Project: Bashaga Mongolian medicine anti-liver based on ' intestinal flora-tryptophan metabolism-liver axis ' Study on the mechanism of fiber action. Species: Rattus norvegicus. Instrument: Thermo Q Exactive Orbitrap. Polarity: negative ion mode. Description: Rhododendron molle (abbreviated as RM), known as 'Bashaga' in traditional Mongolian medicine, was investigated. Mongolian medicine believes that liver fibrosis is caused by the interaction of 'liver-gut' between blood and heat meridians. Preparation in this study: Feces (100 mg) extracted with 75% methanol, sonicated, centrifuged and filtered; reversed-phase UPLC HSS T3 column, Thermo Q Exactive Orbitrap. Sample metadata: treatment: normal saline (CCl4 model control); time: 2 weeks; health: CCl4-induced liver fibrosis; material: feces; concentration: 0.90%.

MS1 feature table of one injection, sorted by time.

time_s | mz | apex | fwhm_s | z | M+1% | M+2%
84 | 264.073 | 1.9e5 | 8 | - | - | -
84 | 455.102 | 1.9e5 | 8 | - | - | -
84 | 171.946 | 1.7e5 | 13 | - | - | -
84 | 233.078 | 1.7e5 | 15 | - | - | -
84 | 222.007 | 1.6e5 | 8 | - | - | -
84 | 152.001 | 1.5e5 | 10 | - | - | -
84 | 157.013 | 1.5e5 | 15 | - | - | -
84 | 458.024 | 1.4e5 | 13 | - | - | -
84 | 415.109 | 1.4e5 | 8 | - | - | -
84 | 408.024 | 1.4e5 | 8 | - | - | -
84 | 219.098 | 1.3e5 | 6 | - | - | -
84 | 136.862 | 1.3e5 | 19 | - | - | -
84 | 135.029 | 1.2e5 | 8 | - | - | -
84 | 221.023 | 1.2e5 | 8 | - | - | -
84 | 246.109 | 1.0e5 | 10 | - | - | -
84 | 482.037 | 9.7e4 | 8 | - | - | -
84 | 125.023 | 9.7e4 | 19 | - | - | -
84 | 291.952 | 9.6e4 | 10 | - | - | -
84 | 407.096 | 9.2e4 | 15 | - | - | -
84 | 418.112 | 8.2e4 | 10 | - | - | -
84 | 389.168 | 7.9e4 | 11 | - | - | -
84 | 103.039 | 6.7e4 | 15 | - | - | -
84 | 389.076 | 6.1e4 | 8 | - | - | -
86 | 177.040 | 4.8e5 | 15 | - | - | -
86 | 440.026 | 3.8e5 | 15 | - | - | -
86 | 181.017 | 3.8e5 | 11 | - | - | -
86 | 327.094 | 3.5e5 | 15 | - | - | -
86 | 267.072 | 3.3e5 | 11 | - | - | -
86 | 152.985 | 2.9e5 | 13 | - | - | -
86 | 169.017 | 2.2e5 | 13 | - | - | -
86 | 486.032 | 2.1e5 | 11 | - | - | -
86 | 541.135 | 2.0e5 | 17 | - | - | -
86 | 167.001 | 1.6e5 | 11 | - | - | -
86 | 319.115 | 1.6e5 | 13 | - | - | -
86 | 315.077 | 1.6e5 | 6 | - | - | -
86 | 701.191 | 1.4e5 | 15 | - | - | -
86 | 224.023 | 1.3e5 | 15 | - | - | -
86 | 236.077 | 1.3e5 | 19 | - | - | -
86 | 234.062 | 1.3e5 | 15 | - | - | -
86 | 250.998 | 1.2e5 | 10 | - | - | -
86 | 323.099 | 1.2e5 | 11 | - | - | -
86 | 170.045 | 1.1e5 | 15 | - | - | -
86 | 142.050 | 1.1e5 | 11 | - | - | -
86 | 290.088 | 1.0e5 | 11 | - | - | -
86 | 190.071 | 9.4e4 | 15 | - | - | -
86 | 319.000 | 9.3e4 | 11 | - | - | -
86 | 325.078 | 8.8e4 | 11 | - | - | -
86 | 194.012 | 7.6e4 | 8 | - | - | -
86 | 115.039 | 6.0e4 | 15 | - | - | -
86 | 271.013 | 5.2e4 | 11 | - | - | -
86 | 215.067 | 5.1e4 | 13 | - | - | -
89 | 235.046 | 4.9e5 | 9 | - | - | -
89 | 519.157 | 4.6e5 | 13 | 1 | 30 | -
89 | 459.136 | 4.5e5 | 9 | - | - | -
89 | 207.051 | 4.1e5 | 8 | - | - | -
89 | 252.018 | 4.0e5 | 15 | - | - | -
89 | 307.072 | 3.7e5 | 11 | - | - | -
89 | 301.104 | 3.0e5 | 15 | - | - | -
89 | 220.039 | 3.0e5 | 9 | - | - | -
89 | 282.029 | 3.0e5 | 11 | - | - | -
89 | 174.076 | 2.9e5 | 13 | - | - | -
89 | 274.105 | 2.9e5 | 8 | - | - | -
89 | 344.084 | 2.5e5 | 13 | - | - | -
89 | 173.092 | 2.5e5 | 13 | - | - | -
89 | 392.241 | 2.5e5 | 11 | - | - | -
89 | 471.136 | 2.4e5 | 9 | - | - | -
89 | 247.093 | 2.3e5 | 9 | - | - | -
89 | 200.067 | 2.2e5 | 9 | - | - | -
89 | 383.120 | 2.1e5 | 13 | - | - | -
89 | 443.141 | 2.0e5 | 11 | - | - | -
89 | 236.023 | 1.9e5 | 6 | - | - | -
89 | 483.135 | 1.9e5 | 11 | - | - | -
89 | 333.131 | 1.8e5 | 9 | - | - | -
89 | 332.219 | 1.8e5 | 9 | - | - | -
89 | 262.057 | 1.8e5 | 13 | - | - | -
89 | 827.267 | 1.8e5 | 11 | - | - | -
89 | 289.974 | 1.7e5 | 6 | - | - | -
89 | 318.131 | 1.7e5 | 11 | - | - | -
89 | 193.017 | 1.7e5 | 8 | - | - | -
89 | 285.022 | 1.6e5 | 9 | - | - | -
89 | 253.119 | 1.6e5 | 9 | - | - | -
89 | 225.099 | 1.6e5 | 8 | - | - | -
89 | 296.073 | 1.6e5 | 9 | - | - | -
89 | 283.104 | 1.6e5 | 9 | - | - | -
89 | 251.077 | 1.5e5 | 13 | - | - | -
89 | 253.002 | 1.5e5 | 11 | - | - | -
89 | 244.094 | 1.5e5 | 9 | - | - | -
89 | 292.104 | 1.5e5 | 9 | - | - | -
89 | 284.045 | 1.5e5 | 19 | - | - | -
89 | 253.093 | 1.5e5 | 9 | - | - | -
89 | 425.130 | 1.5e5 | 11 | - | - | -
89 | 204.051 | 1.4e5 | 11 | - | - | -
89 | 428.140 | 1.4e5 | 8 | - | - | -
89 | 196.072 | 1.3e5 | 9 | - | - | -
89 | 164.985 | 1.3e5 | 6 | - | - | -
89 | 231.098 | 1.2e5 | 19 | - | - | -
89 | 310.014 | 1.2e5 | 9 | - | - | -
89 | 234.019 | 1.2e5 | 9 | - | - | -
89 | 202.071 | 1.2e5 | 23 | - | - | -
89 | 152.011 | 1.2e5 | 9 | - | - | -
